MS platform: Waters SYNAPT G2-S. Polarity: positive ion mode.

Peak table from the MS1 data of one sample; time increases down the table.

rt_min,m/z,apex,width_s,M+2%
8.51,183.191,4.7e2,12,-
8.51,568.385,6.9e2,2,-
8.51,365.098,5.5e2,8,-
8.51,521.203,4.8e2,2,-
8.51,386.184,4.7e2,4,-
8.51,450.169,4.6e2,5,-
8.52,351.150,7.9e2,11,-
8.52,173.126,7.0e2,13,-
8.52,111.091,6.4e2,1,-
8.52,556.112,4.4e2,4,-
8.52,268.296,5.5e2,6,-
8.53,761.212,6.6e2,5,-
8.53,435.172,6.3e2,4,-
8.54,461.198,7.8e2,6,-
8.54,240.228,7.5e2,2,-
8.54,241.268,6.6e2,7,-
8.54,295.124,5.8e2,14,-
8.54,466.226,5.4e2,2,-
8.54,493.223,5.0e2,2,-
8.54,356.111,4.4e2,3,-
8.55,432.179,4.3e2,2,-
8.55,368.175,5.7e2,7,-
8.55,550.237,4.4e2,2,-
8.55,983.269,5.6e2,7,-
8.55,277.114,4.5e2,5,-
8.56,329.103,6.0e2,1,-
8.56,378.160,5.4e2,11,-
8.56,501.190,6.6e2,2,-
8.56,439.210,5.5e2,17,-
8.56,375.088,5.0e2,2,-
8.56,341.175,5.0e2,7,-
8.56,135.078,4.2e2,11,-
8.56,395.187,8.4e2,17,-
8.57,417.160,8.2e2,4,-
8.57,1057.271,5.5e2,10,-
8.57,312.151,5.5e2,4,-
8.57,505.229,5.3e2,7,-
8.57,489.198,4.4e2,9,-
8.58,1057.281,5.6e2,17,-
8.58,180.099,6.1e2,2,-
8.58,462.183,4.4e2,9,-
8.58,386.185,4.4e2,3,-
8.59,506.206,5.6e2,3,-
8.59,324.148,7.8e2,11,-
8.59,983.256,6.8e2,2,-
8.59,391.150,6.6e2,3,-
8.59,610.177,6.0e2,3,-
8.59,1130.294,4.9e2,12,-
8.59,493.222,4.8e2,5,-
8.59,752.222,4.5e2,12,-
8.60,835.213,4.7e2,1,-
8.61,278.098,5.5e2,4,-
8.61,550.244,5.1e2,6,-
8.61,352.209,4.9e2,23,-
8.62,275.090,6.9e2,5,-
8.62,214.251,6.3e2,6,-
8.62,723.354,5.0e2,6,-
8.63,365.100,7.8e2,8,-
8.63,320.110,5.8e2,9,-
8.63,910.239,5.5e2,9,-
8.63,230.244,5.0e2,10,-
8.64,195.118,7.8e2,12,-
8.64,440.195,5.2e2,4,-
8.64,268.259,4.7e2,4,-
8.64,338.137,4.7e2,11,-
8.68,374.336,5.0e2,14,-
8.68,836.222,6.5e2,8,-
8.68,984.263,5.5e2,6,-
8.69,400.136,5.9e2,6,-
8.69,446.130,5.7e2,3,-
8.69,409.171,5.3e2,5,-
8.69,1128.291,5.1e2,9,-
8.69,374.332,4.3e2,5,-
8.70,149.024,6.5e2,15,-
8.70,909.234,6.0e2,2,-
8.70,1055.275,8.0e2,10,-
8.70,391.146,6.0e2,8,-
8.70,365.096,7.6e2,2,-
8.70,307.124,7.4e2,24,-
8.70,598.309,5.0e2,7,-
8.70,687.190,4.7e2,3,-
8.71,326.373,7.7e2,16,-
8.71,435.170,4.9e2,2,-
8.71,59.060,4.2e2,6,-
8.71,483.248,7.6e2,17,-
8.71,414.156,7.2e2,2,-
8.71,206.991,4.4e2,10,-
8.72,457.220,7.5e2,2,-
8.72,242.280,5.8e2,4,-
8.72,163.073,4.9e2,4,-
8.72,328.116,4.8e2,2,-
8.72,521.199,4.2e2,3,-
8.72,685.196,8.5e2,1,-
8.72,304.080,4.1e2,9,-
8.72,909.243,8.5e2,7,-
8.72,368.175,5.7e2,3,-
8.72,162.110,4.7e2,7,-
8.72,762.208,4.4e2,2,-
8.73,686.187,7.8e2,3,-
8.73,532.234,6.8e2,12,-
